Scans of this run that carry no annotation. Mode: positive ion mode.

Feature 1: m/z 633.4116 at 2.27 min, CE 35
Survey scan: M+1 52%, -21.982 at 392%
TOP, over 70%: 339.192. LOW, up to 10%: 633.415, 337.205, 335.190.

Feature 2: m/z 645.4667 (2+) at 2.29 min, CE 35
TOP, over 70%: 647.451. MID, 10 to 30%: 335.220. LOW, up to 10%: 629.441, 559.362, 351.186, 173.456.

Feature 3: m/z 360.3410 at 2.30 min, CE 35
TOP, over 70%: 360.340. MID, 10 to 30%: 184.207. LOW, up to 10%: 337.225, 324.363, 232.232, 204.219, 181.798, 118.091.

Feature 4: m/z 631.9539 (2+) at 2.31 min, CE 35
TOP, over 70%: 613.444, 335.220. HIGH, 30 to 70%: 319.225, 173.459. MID, 10 to 30%: 614.447, 353.201, 336.223, 133.086. LOW, up to 10%: 635.993, 456.680, 351.185, 335.196, 320.228, 317.208.

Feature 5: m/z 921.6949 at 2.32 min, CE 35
TOP, over 70%: 921.694, 133.086. HIGH, 30 to 70%: 841.243, 789.962, 461.111, 212.074, 184.152, 177.113, 167.959, 159.811, 150.930, 129.068. MID, 10 to 30%: 118.081, 94.010.

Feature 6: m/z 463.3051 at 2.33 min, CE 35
TOP, over 70%: 299.062, 225.043. HIGH, 30 to 70%: 223.064. MID, 10 to 30%: 463.305, 355.071, 297.083, 285.010, 283.031, 281.052, 227.023, 167.056, 149.045, 91.058. LOW, up to 10%: 73.047.

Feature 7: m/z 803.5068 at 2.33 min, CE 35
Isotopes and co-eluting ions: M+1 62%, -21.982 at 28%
TOP, over 70%: 507.273.

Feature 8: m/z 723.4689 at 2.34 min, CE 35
TOP, over 70%: 723.476. MID, 10 to 30%: 655.428. LOW, up to 10%: 591.385, 555.242, 477.206, 472.778, 341.208, 308.157, 226.745, 217.984, 217.226, 184.074, 86.097.

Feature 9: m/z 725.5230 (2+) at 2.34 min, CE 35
TOP, over 70%: 133.086. HIGH, 30 to 70%: 177.112. MID, 10 to 30%: 828.515, 725.522, 385.369, 341.343, 221.138, 199.126, 173.464, 173.454, 147.356. LOW, up to 10%: 1048.642, 353.218, 229.652.

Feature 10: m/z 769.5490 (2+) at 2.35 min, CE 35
TOP, over 70%: 173.456. HIGH, 30 to 70%: 173.465, 133.086. MID, 10 to 30%: 561.284, 532.728, 412.902, 372.883, 281.833, 262.759, 221.139, 216.456, 199.771, 188.923, 177.113.

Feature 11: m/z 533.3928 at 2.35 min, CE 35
TOP, over 70%: 133.086, 89.060. HIGH, 30 to 70%: 533.394, 502.824, 501.766, 490.960, 306.823, 177.112. MID, 10 to 30%: 356.162, 258.026, 175.994, 171.034, 163.936, 87.044.

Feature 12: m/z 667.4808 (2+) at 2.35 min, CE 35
TOP, over 70%: 133.086. HIGH, 30 to 70%: 177.112, 173.463, 147.355. MID, 10 to 30%: 1072.347, 913.210, 769.963, 184.074, 173.454, 147.374, 147.365, 147.345, 147.336, 134.090.

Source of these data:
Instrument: Obitrap ID-X Tribrid
Run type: pooled QC
Method: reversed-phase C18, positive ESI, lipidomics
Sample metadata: material: Bone
Data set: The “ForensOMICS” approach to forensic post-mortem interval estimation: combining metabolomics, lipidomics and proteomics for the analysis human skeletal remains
